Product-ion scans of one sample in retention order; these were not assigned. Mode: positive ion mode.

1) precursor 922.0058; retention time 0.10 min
570.7902 / 491
612.8979 / 446
622.0010 / 510
922.0115 / 10000

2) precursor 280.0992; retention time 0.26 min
104.1117 / 3394
134.0252 / 1066
135.0055 / 472
136.0516 / 629
151.0070 / 307
152.9777 / 327
154.0595 / 271
160.0297 / 303
164.9282 / 637
165.1062 / 307
168.9536 / 319
169.9694 / 366
169.9952 / 979
173.0856 / 327
176.0438 / 523
176.9961 / 303
203.0607 / 574
204.0660 / 327
212.0078 / 323
214.0158 / 731
221.0235 / 10000

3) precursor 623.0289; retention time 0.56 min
168.0019 / 336
185.9517 / 466
204.9756 / 376
245.9329 / 443
247.9278 / 862
269.9370 / 407
274.9359 / 423
289.9512 / 363
291.9330 / 555
292.9148 / 340
311.9509 / 676
329.9592 / 647
331.9490 / 1650
333.9509 / 517
349.9644 / 369
351.9656 / 1081
352.9469 / 349
353.9594 / 349
354.9318 / 340
373.9296 / 345
373.9754 / 408
393.9706 / 2134
395.9624 / 512
411.9783 / 358
413.9769 / 1431
415.9756 / 1860
455.9904 / 2334
457.9840 / 853
475.9890 / 1929
477.9879 / 3777
478.9861 / 479
540.0056 / 10000
541.0086 / 1412
558.0142 / 2972
559.0218 / 345
623.0312 / 9223

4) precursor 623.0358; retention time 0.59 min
125.9949 / 383
204.9772 / 831
245.9393 / 549
247.9358 / 537
269.9428 / 477
287.9433 / 485
289.9431 / 644
290.9260 / 738
291.9386 / 387
292.9222 / 411
309.9527 / 403
311.9393 / 359
329.9516 / 541
331.9524 / 1264
333.9511 / 517
349.9682 / 743
351.9268 / 451
351.9595 / 912
352.9430 / 363
353.9586 / 692
393.9699 / 2913
395.9711 / 437
411.9880 / 363
413.9778 / 1378
414.9742 / 401
415.9700 / 1945
455.9793 / 1882
457.9782 / 910
475.9952 / 2905
477.9883 / 4444
478.9840 / 775
539.9098 / 783
540.0065 / 9789
541.0095 / 1146
558.0190 / 3364
623.0287 / 10000

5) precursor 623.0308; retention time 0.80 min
125.9930 / 360
204.9747 / 399
245.9362 / 371
267.9359 / 435
269.9370 / 629
274.9281 / 530
287.9482 / 396
289.9423 / 743
290.9255 / 451
309.9455 / 515
311.9453 / 376
329.9606 / 472
331.9551 / 1144
333.9471 / 472
349.9632 / 339
351.9586 / 823
352.9356 / 373
353.9529 / 346
373.9552 / 364
393.9707 / 2653
395.9749 / 429
413.9759 / 1944
414.9597 / 345
415.9716 / 1436
455.9859 / 2186
457.9852 / 711
475.9932 / 2614
477.9893 / 3850
478.9864 / 490
540.0052 / 10000
541.0095 / 1121
558.0162 / 3348
623.0338 / 8821

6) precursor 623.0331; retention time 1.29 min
125.9938 / 418
204.9762 / 354
245.9362 / 353
269.9381 / 400
287.9457 / 391
289.9395 / 559
290.9297 / 401
291.9402 / 482
309.9538 / 382
311.9487 / 386
329.9595 / 539
331.9546 / 1342
333.9500 / 424
351.9578 / 1034
352.9515 / 344
353.9559 / 613
391.9782 / 327
393.9707 / 2418
411.9837 / 335
413.9767 / 1710
415.9722 / 1370
416.9572 / 324
455.9882 / 1849
457.9802 / 604
475.9926 / 2533
477.0011 / 338
477.9886 / 4055
478.9908 / 534
494.0068 / 380
540.0057 / 10000
541.0071 / 1229
558.0164 / 3202
559.0201 / 341
623.0308 / 8692

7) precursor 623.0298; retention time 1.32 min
269.9373 / 469
287.9464 / 597
289.9414 / 776
290.9282 / 597
291.9398 / 447
329.9594 / 487
331.9544 / 1317
333.9488 / 397
349.9645 / 413
351.9612 / 842
353.9551 / 516
393.9698 / 2479
395.9681 / 577
411.9859 / 353
413.9734 / 1512
415.9727 / 1337
455.9861 / 2341
457.9805 / 663
475.9929 / 2251
477.9890 / 3895
478.9814 / 505
540.0049 / 9975
541.0084 / 1241
558.0162 / 3743
559.0200 / 393
623.0325 / 10000

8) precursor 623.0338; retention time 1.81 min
125.9935 / 526
204.9781 / 374
245.9361 / 457
269.9357 / 565
274.9290 / 449
287.9478 / 547
289.9447 / 666
290.9290 / 434
291.9409 / 358
292.9204 / 375
309.9489 / 342
311.9456 / 379
329.9537 / 379
331.9556 / 1366
351.9588 / 869
353.9527 / 451
373.9665 / 365
391.9695 / 348
393.9695 / 2422
395.9655 / 548
413.9753 / 1410
415.9698 / 1706
455.9877 / 1883
457.9781 / 562
475.9948 / 2311
476.9937 / 355
477.9897 / 3787
478.9870 / 562
540.0058 / 10000
541.0082 / 1051
558.0189 / 3474
559.0197 / 379
623.0336 / 9852

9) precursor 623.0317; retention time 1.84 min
125.9937 / 609
269.9388 / 578
274.9317 / 421
287.9477 / 386
288.9336 / 385
289.9439 / 936
290.9295 / 412
291.9412 / 358
329.9530 / 447
331.9540 / 1326
333.9507 / 325
349.9638 / 322
351.9601 / 927
352.9433 / 376
353.9596 / 630
373.9655 / 403
391.9735 / 484
393.9702 / 2312
395.9665 / 615
413.9753 / 1465
415.9680 / 1194
416.9563 / 381
455.9871 / 2297
457.9844 / 718
475.9923 / 2621
477.9884 / 4282
478.9861 / 389
494.0056 / 307
540.0073 / 10000
541.0038 / 1119
558.0183 / 3188
559.0208 / 448
623.0325 / 9390

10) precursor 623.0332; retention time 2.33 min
125.9932 / 412
248.9829 / 327
269.9361 / 382
287.9485 / 524
289.9417 / 627
290.9273 / 407
291.9399 / 376
292.9227 / 332
311.9427 / 318
329.9606 / 376
331.9539 / 1207
333.9508 / 468
349.9653 / 403
351.9571 / 828
352.9421 / 426
353.9533 / 496
373.9651 / 531
393.9692 / 2591
395.9645 / 448
413.9765 / 1442
415.9726 / 1381
455.9876 / 1816
457.9836 / 570
475.9931 / 2222
476.9957 / 317
477.9886 / 3529
478.9774 / 634
540.0064 / 10000
541.0140 / 1089
558.0174 / 3293
559.0210 / 375
623.0329 / 9322

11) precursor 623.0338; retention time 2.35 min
247.9295 / 304
269.9357 / 429
287.9488 / 501
289.9431 / 640
290.9300 / 462
291.9405 / 474
292.9234 / 316
309.9500 / 374
329.9581 / 375
331.9523 / 1329
333.9515 / 334
349.9671 / 334
351.9584 / 1006
352.9508 / 308
353.9532 / 346
371.9688 / 336
373.9534 / 387
391.9716 / 307
393.9699 / 2316
413.9750 / 1130
415.9721 / 1211
455.9890 / 2017
457.9831 / 464
475.9947 / 1968
476.9969 / 301
477.9896 / 3711
478.9915 / 525
540.0070 / 10000
541.0111 / 1178
557.9402 / 334
558.0187 / 2726
559.0234 / 456
623.0328 / 8665

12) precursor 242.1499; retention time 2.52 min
97.0256 / 472
100.0874 / 607
100.1144 / 4963
101.1162 / 1315
115.0543 / 1093
121.1009 / 452
124.1081 / 459
126.1120 / 593
129.0702 / 512
146.0781 / 526
152.0794 / 452
157.0606 / 2448
168.1437 / 1031
171.0751 / 546
172.1148 / 479
174.0943 / 472
196.1487 / 3567
197.1493 / 492
214.1452 / 1268
224.1329 / 897
242.1501 / 10000

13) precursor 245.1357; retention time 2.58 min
97.0312 / 730
102.0646 / 489
114.0567 / 496
157.0606 / 3953
245.1379 / 10000

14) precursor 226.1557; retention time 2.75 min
96.0467 / 1368
113.0733 / 7393
120.0833 / 311
123.1156 / 303
139.0517 / 611
156.0774 / 10000
157.0789 / 423
162.0619 / 471

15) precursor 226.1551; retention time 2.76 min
96.0256 / 299
96.0483 / 1075
97.0462 / 274
113.0737 / 5083
114.0298 / 307
114.0527 / 375
114.0709 / 613
139.0512 / 613
156.0427 / 768
156.0796 / 10000
157.0689 / 433
158.1109 / 332
164.0398 / 252
182.0484 / 386

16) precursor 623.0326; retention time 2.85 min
269.9392 / 416
287.9471 / 418
289.9412 / 648
290.9233 / 441
291.9400 / 411
329.9564 / 359
331.9535 / 1161
333.9478 / 379
351.9568 / 965
353.9572 / 467
373.9658 / 378
393.9706 / 1950
395.9663 / 372
413.9760 / 1336
415.9731 / 1474
455.9873 / 1865
457.9850 / 690
475.9947 / 2289
477.9902 / 3802
478.9873 / 610
540.0059 / 9553
541.0051 / 1176
558.0172 / 3291
559.0234 / 406
623.0316 / 10000

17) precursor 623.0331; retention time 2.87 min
125.9931 / 325
269.9371 / 512
287.9468 / 482
289.9438 / 771
290.9271 / 410
329.9613 / 362
331.9518 / 1327
333.9452 / 466
351.9611 / 927
353.9568 / 545
373.9634 / 401
391.9767 / 338
393.9705 / 2379
395.9676 / 426
413.9767 / 1506
415.9719 / 1314
455.9879 / 1994
457.9831 / 622
475.9920 / 2099
477.9905 / 3613
478.9847 / 505
540.0053 / 10000
541.0109 / 1312
558.0167 / 3168
559.0170 / 379
623.0318 / 9328

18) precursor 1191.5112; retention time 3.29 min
126.0238 / 207
319.2410 / 121
337.2519 / 1036
338.2294 / 175
338.2582 / 542
352.1567 / 143
460.2637 / 158
462.2664 / 10000
463.1818 / 140
463.2691 / 2751
464.2723 / 942
465.2754 / 204
478.2298 / 294
478.2626 / 381
479.2312 / 121
479.2663 / 157
480.2772 / 4880
481.1895 / 110
481.2780 / 1538
482.2760 / 528
483.2572 / 107
496.2729 / 680
497.2715 / 139
498.2001 / 202
498.2869 / 2322
499.2861 / 804
500.2970 / 298
514.2766 / 261
516.2975 / 544
517.3057 / 155
536.2656 / 121
560.1973 / 160
578.2185 / 120
594.2355 / 222
596.2295 / 443
1031.6047 / 120

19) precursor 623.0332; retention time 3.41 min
269.9384 / 417
287.9500 / 510
289.9442 / 679
290.9276 / 393
291.9417 / 457
331.9547 / 1279
351.9579 / 779
353.9525 / 475
393.9693 / 2134
395.9673 / 422
413.9769 / 1447
415.9729 / 1378
455.9886 / 2030
457.9819 / 525
475.9935 / 2346
477.9879 / 3822
478.9881 / 534
540.0059 / 9515
541.0071 / 1188
558.0165 / 3388
623.0314 / 10000

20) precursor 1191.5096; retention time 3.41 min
337.2511 / 731
338.2569 / 190
462.2659 / 10000
463.2695 / 2988
464.2686 / 750
465.2746 / 148
478.2263 / 486
479.2301 / 213
480.2764 / 6348
481.2807 / 1816
482.2777 / 473
483.2822 / 121
496.2355 / 1056
497.2354 / 318
498.1572 / 113
498.2873 / 4080
499.2903 / 1216
500.2896 / 361
514.2485 / 240
516.2906 / 136
576.1904 / 213
578.2457 / 1078
579.2502 / 297
580.2375 / 124
594.2060 / 229
596.2578 / 201
995.5720 / 266
996.5848 / 177
1013.5878 / 145
1075.5402 / 249
1076.5431 / 138
1093.5409 / 149

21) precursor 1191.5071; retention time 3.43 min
126.0195 / 220
335.2399 / 258
337.2527 / 1039
338.2546 / 340
460.2536 / 670
461.2543 / 233
462.1282 / 251
462.2647 / 10000
463.2684 / 2063
464.2680 / 1072
478.1808 / 370
478.2528 / 883
479.2614 / 308
480.2771 / 6772
481.2742 / 1616
482.2272 / 231
482.2712 / 649
494.2587 / 193
496.2453 / 1157
497.2358 / 633
498.2864 / 3489
499.2916 / 1389
500.2781 / 238
514.2537 / 484
514.2722 / 550
516.2708 / 230
516.3109 / 305
532.2693 / 201
536.2695 / 253
554.2762 / 332
576.1942 / 280
578.1874 / 245
578.2533 / 746
594.2068 / 225
596.2560 / 277
1075.5404 / 214

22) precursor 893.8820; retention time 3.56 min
126.0233 / 742
208.0645 / 134
319.2435 / 324
337.2523 / 1404
338.2553 / 475
355.2630 / 309
450.2689 / 137
460.2554 / 207
461.2559 / 159
462.1438 / 185
462.2664 / 6768
463.2686 / 1993
464.2675 / 598
465.2738 / 144
478.2602 / 384
479.2581 / 161
480.1442 / 210
480.2770 / 10000
481.2820 / 2688
482.2756 / 825
483.2801 / 157
496.2763 / 210
498.2873 / 2023
499.2873 / 638
500.2904 / 302
514.2851 / 208
516.2986 / 696
560.2346 / 980
561.2338 / 245
562.2321 / 233
578.2437 / 570
579.2427 / 180
580.2469 / 153
596.2278 / 172
596.2630 / 306
597.2534 / 140

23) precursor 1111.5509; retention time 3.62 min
335.2352 / 1653
337.2526 / 1500
338.2544 / 441
353.2445 / 452
458.2356 / 671
460.2501 / 5410
461.2559 / 1726
462.2662 / 10000
463.2688 / 2839
464.2790 / 4729
465.2834 / 1360
476.2446 / 1754
477.2503 / 518
478.2598 / 7251
479.2674 / 2433
480.2755 / 7393
481.2774 / 2155
482.2789 / 1294
483.2863 / 441
494.2568 / 2166
495.2613 / 737
496.1848 / 433
496.2728 / 5786
497.2757 / 1940
498.1984 / 578
498.2858 / 3557
499.2859 / 858
500.2951 / 506
512.2669 / 2257
513.2656 / 539
514.2795 / 4377
515.2870 / 1328
516.2971 / 1980
517.2996 / 558
530.2770 / 1015
532.2900 / 1949

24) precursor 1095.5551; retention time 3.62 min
126.0227 / 316
208.0655 / 219
227.1432 / 201
319.2417 / 252
335.2302 / 224
337.2524 / 1776
338.2532 / 518
460.2545 / 1006
461.2578 / 278
462.2657 / 10000
463.2690 / 3176
464.2802 / 4172
465.2841 / 1228
466.2817 / 338
476.2400 / 298
478.2332 / 1240
479.2600 / 410
480.2765 / 7334
481.2798 / 2177
482.2856 / 1361
483.2986 / 240
494.2574 / 364
496.2490 / 671
496.2650 / 692
497.2404 / 291
497.2755 / 277
498.2875 / 2286
499.2883 / 698
500.2967 / 282
512.2670 / 354
514.2520 / 640
514.2827 / 589
515.2470 / 182
515.2872 / 211
516.2969 / 1311
517.3047 / 230

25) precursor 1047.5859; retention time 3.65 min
126.0238 / 189
307.2415 / 169
335.2359 / 683
336.2384 / 181
337.2508 / 224
353.2460 / 204
460.2501 / 1825
461.2536 / 571
462.2645 / 1505
463.2681 / 439
464.2678 / 141
478.2607 / 10000
479.2644 / 2944
480.2686 / 1417
481.2715 / 337
496.2715 / 5479
497.2740 / 1643
498.2768 / 723
499.2798 / 173
514.2818 / 4014
515.2845 / 1152
516.2829 / 423
532.2925 / 2017
533.2943 / 597
534.2937 / 211
1027.5601 / 137
1045.5703 / 479
1047.5790 / 177

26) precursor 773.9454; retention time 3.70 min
126.0230 / 110
208.0652 / 114
227.1431 / 116
319.2404 / 266
337.2514 / 1533
338.2548 / 374
462.2659 / 10000
463.2693 / 2964
464.2667 / 859
465.2683 / 162
480.2762 / 4243
481.2795 / 1288
482.2772 / 396
498.2870 / 2932
499.2898 / 853
500.2879 / 267
516.2982 / 1124
517.3011 / 358
518.3000 / 102

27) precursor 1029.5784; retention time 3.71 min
319.2416 / 172
337.2513 / 1129
338.2549 / 269
462.2661 / 10000
463.2695 / 2585
464.2673 / 571
480.2763 / 5068
481.2799 / 1318
482.2774 / 287
498.2866 / 3601
499.2899 / 903
500.2885 / 212
516.2977 / 1434
517.3007 / 341
1013.5837 / 166

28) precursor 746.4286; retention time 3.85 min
126.0238 / 426
156.0771 / 169
159.1183 / 168
199.1481 / 204
208.0643 / 504
209.1328 / 376
211.1487 / 112
213.1641 / 249
226.1566 / 277
227.1448 / 695
227.1769 / 289
229.1553 / 155
241.1963 / 111
243.1756 / 102
319.2416 / 747
320.2440 / 226
337.2512 / 3386
338.2526 / 917
339.2617 / 205
352.1610 / 214
462.2657 / 10000
463.2685 / 2920
464.2649 / 869
465.2674 / 164
480.2762 / 1473
481.2812 / 480
482.2760 / 147
498.2876 / 478
499.2913 / 159

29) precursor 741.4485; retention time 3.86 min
126.0141 / 403
147.1218 / 160
156.0776 / 5527
157.0796 / 529
159.1163 / 286
199.1579 / 172
208.0607 / 437
209.1330 / 165
211.1471 / 177
213.1652 / 522
215.1793 / 156
223.1503 / 181
225.1597 / 142
226.0886 / 163
226.1553 / 10000
227.1503 / 1381
228.1640 / 373
231.1386 / 147
233.2068 / 193
241.1572 / 167
241.1931 / 269
260.1115 / 146
295.2072 / 198
300.1202 / 144
314.1479 / 309
319.2345 / 757
337.1885 / 300
337.2492 / 3044
338.2519 / 288
352.1304 / 153
352.1615 / 311
368.2195 / 181
462.2649 / 8525
463.2634 / 437
480.2749 / 1192
498.2883 / 330

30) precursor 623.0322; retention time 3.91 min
125.9945 / 501
269.9385 / 425
287.9484 / 439
289.9430 / 887
290.9261 / 473
291.9427 / 389
311.9426 / 330
329.9554 / 537
331.9522 / 1175
333.9496 / 436
351.9593 / 880
353.9543 / 477
373.9629 / 331
391.9760 / 377
393.9709 / 2338
395.9633 / 488
413.9759 / 1556
415.9729 / 1499
455.9861 / 2118
457.9818 / 635
475.9944 / 2390
477.9881 / 3847
478.9850 / 663
540.0061 / 10000
541.0081 / 1491
558.0149 / 3357
559.0228 / 451
623.0311 / 9129

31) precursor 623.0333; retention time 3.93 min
125.9933 / 376
269.9384 / 390
287.9470 / 650
289.9418 / 819
291.9403 / 404
309.9514 / 387
331.9539 / 1324
333.9514 / 399
351.9578 / 943
352.9444 / 362
373.9652 / 481
393.9701 / 2207
395.9650 / 460
413.9771 / 1469
415.9711 / 1560
416.9599 / 366
455.9891 / 2060
457.9816 / 620
475.9935 / 2286
477.9889 / 4328
478.9821 / 551
540.0049 / 10000
541.0082 / 975
558.0172 / 3526
559.0182 / 470
623.0305 / 9249

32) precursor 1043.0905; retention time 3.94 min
337.2524 / 645
338.2493 / 254
462.1407 / 250
462.2644 / 7847
463.2665 / 2458
464.2612 / 724
478.2529 / 215
480.1438 / 242
480.2775 / 7329
481.2799 / 2112
482.2680 / 775
496.2646 / 336
498.1832 / 271
498.2868 / 8394
499.2911 / 2212
500.2842 / 506
516.2092 / 267
516.2985 / 5083
517.3056 / 1906
518.3073 / 522
520.2740 / 674
521.2786 / 336
532.2970 / 456
538.2807 / 10000
539.2817 / 3147
540.2820 / 1246
541.2741 / 295
1013.5928 / 364
1014.5745 / 194
1031.4247 / 270
1031.5977 / 4067
1032.5988 / 2717
1033.6010 / 1120
1034.5986 / 677
1035.5286 / 197
1035.5892 / 310

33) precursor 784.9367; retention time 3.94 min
208.0607 / 343
213.1713 / 294
270.1820 / 322
319.2397 / 313
337.2513 / 2413
338.2537 / 447
395.2235 / 330
395.2550 / 629
396.2583 / 230
413.2734 / 792
414.2690 / 382
462.0906 / 192
462.2670 / 10000
463.2682 / 2949
464.2708 / 930
465.2758 / 312
478.2697 / 204
480.2735 / 4524
481.2835 / 1294
482.2738 / 314
484.2491 / 291
498.2897 / 2788
499.2918 / 982
500.2889 / 378
502.2615 / 1328
503.2633 / 652
516.3018 / 954
520.2704 / 2186
521.1965 / 220
521.2751 / 808
522.2563 / 229
538.1497 / 384
538.2793 / 9604
539.2805 / 3203
540.2869 / 1276
541.2889 / 241

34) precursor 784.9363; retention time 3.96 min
208.0646 / 190
227.1428 / 202
319.2442 / 219
337.2519 / 1302
338.2567 / 805
395.2528 / 344
396.2570 / 174
413.2682 / 1259
414.2682 / 284
462.1204 / 193
462.2659 / 9468
463.2681 / 2979
464.2630 / 774
478.2609 / 180
480.2771 / 3735
481.2801 / 1260
482.2757 / 386
484.2534 / 677
485.2487 / 260
498.2907 / 1951
499.2912 / 820
500.2850 / 234
502.2615 / 1006
503.2639 / 337
504.2697 / 168
516.2922 / 759
517.2930 / 316
518.3047 / 187
520.2698 / 2349
521.2714 / 664
522.2694 / 249
538.1343 / 268
538.2816 / 10000
539.2811 / 2754
540.2770 / 955
541.2794 / 273

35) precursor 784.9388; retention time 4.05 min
126.0238 / 237
227.1422 / 174
319.2447 / 232
337.2522 / 1573
338.2531 / 476
352.1643 / 187
395.2520 / 305
413.2642 / 906
414.2634 / 260
462.2665 / 9243
463.2727 / 2676
464.2707 / 812
465.2636 / 152
480.2738 / 3547
481.2801 / 1066
482.2806 / 341
484.2461 / 321
485.2527 / 232
498.2882 / 2098
499.2932 / 695
500.2915 / 176
502.2553 / 863
503.2575 / 227
516.2388 / 174
516.2977 / 694
517.3042 / 288
520.2703 / 2310
521.2734 / 627
522.2697 / 286
538.2811 / 10000
539.2835 / 3181
540.2797 / 916
541.2932 / 275
554.2572 / 154
555.2477 / 269
556.2439 / 176

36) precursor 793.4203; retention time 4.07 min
126.0249 / 417
213.1699 / 201
227.1500 / 372
228.1314 / 199
319.2428 / 329
337.2521 / 2338
338.2552 / 668
413.2493 / 316
462.2651 / 10000
463.1805 / 306
463.2714 / 3406
464.2702 / 1240
480.2776 / 2722
481.2785 / 1106
482.2604 / 364
482.2914 / 260
498.2904 / 1622
499.2838 / 579
500.1476 / 275
500.2114 / 724
500.2710 / 306
501.2202 / 542
502.2730 / 296
516.2993 / 531
518.2163 / 432
519.2310 / 275
520.2709 / 279
536.1959 / 248
536.2480 / 364
538.2813 / 1550
539.2761 / 533
540.3007 / 238
554.2439 / 1323
555.2577 / 368
560.2900 / 238
570.2083 / 260

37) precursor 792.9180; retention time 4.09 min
228.1476 / 225
319.2390 / 504
320.2434 / 238
337.2535 / 2671
338.2593 / 530
352.1660 / 267
354.1666 / 208
462.2669 / 10000
463.2703 / 2820
464.2663 / 1012
465.2688 / 213
480.2744 / 2725
481.2772 / 605
482.2561 / 300
484.2577 / 230
498.2917 / 1836
499.2972 / 506
500.1331 / 271
500.2081 / 1284
501.1440 / 247
501.2216 / 307
502.2075 / 271
516.2248 / 329
516.3073 / 333
517.2904 / 331
518.1716 / 305
518.2312 / 957
520.2718 / 515
536.2295 / 302
538.2219 / 381
538.2812 / 1517
539.3012 / 327
554.2473 / 1111
555.2568 / 204
560.2493 / 353
570.2239 / 297

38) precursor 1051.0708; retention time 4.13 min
337.2401 / 544
338.2548 / 389
462.1350 / 310
462.2655 / 8013
463.2681 / 2103
464.2721 / 749
480.2773 / 4856
481.2839 / 1403
482.2446 / 367
482.2838 / 597
483.3072 / 353
498.0974 / 296
498.2887 / 6187
499.2968 / 1866
500.2814 / 1046
515.2826 / 332
516.1823 / 325
516.3005 / 3938
517.3076 / 1035
518.2989 / 604
520.2668 / 981
533.3170 / 615
538.2833 / 10000
539.2825 / 2429
540.2846 / 896
554.2739 / 391
1014.5922 / 404
1031.4872 / 514
1031.5988 / 2268
1032.5575 / 839
1032.6045 / 1205
1033.5317 / 621
1033.6042 / 1041
1034.5135 / 358
1034.5906 / 606
1035.5530 / 494

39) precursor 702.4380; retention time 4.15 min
126.0231 / 573
159.1160 / 158
199.1479 / 228
208.0645 / 525
209.1330 / 392
211.1469 / 108
213.1613 / 308
223.1498 / 106
227.1436 / 682
227.1805 / 315
228.1501 / 150
229.1586 / 148
241.1606 / 110
243.1729 / 115
295.2054 / 153
319.2412 / 1127
320.2462 / 215
337.2518 / 3618
338.2545 / 901
339.2607 / 104
352.1592 / 244
354.1718 / 142
355.2587 / 107
368.1907 / 128
462.2651 / 10000
463.2699 / 2803
464.2658 / 903
480.2764 / 1399
481.2816 / 404
482.2767 / 112
498.2881 / 329

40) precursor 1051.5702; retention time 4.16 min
337.2566 / 665
413.2683 / 457
462.1546 / 233
462.2657 / 5200
463.2683 / 1764
464.2752 / 682
480.1828 / 268
480.2729 / 5220
481.2798 / 1127
482.2836 / 634
498.2191 / 410
498.2843 / 4409
499.2923 / 1595
500.2882 / 630
516.2127 / 359
516.2995 / 2798
517.2936 / 1064
518.3027 / 348
520.2637 / 993
521.2708 / 537
532.2935 / 348
533.3148 / 374
536.2552 / 232
538.2791 / 10000
539.1657 / 243
539.2822 / 3105
540.2866 / 737
554.2614 / 282
1015.4988 / 323
1031.6024 / 1650
1032.5416 / 437
1032.6125 / 1032
1033.5127 / 515
1033.5630 / 553
1034.5433 / 444
1035.5691 / 299

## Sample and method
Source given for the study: animalia
Mass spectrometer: maXis
Preparation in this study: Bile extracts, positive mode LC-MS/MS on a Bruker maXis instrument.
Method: positive mode LC-MS/MS, maXis
Material: bile
Project: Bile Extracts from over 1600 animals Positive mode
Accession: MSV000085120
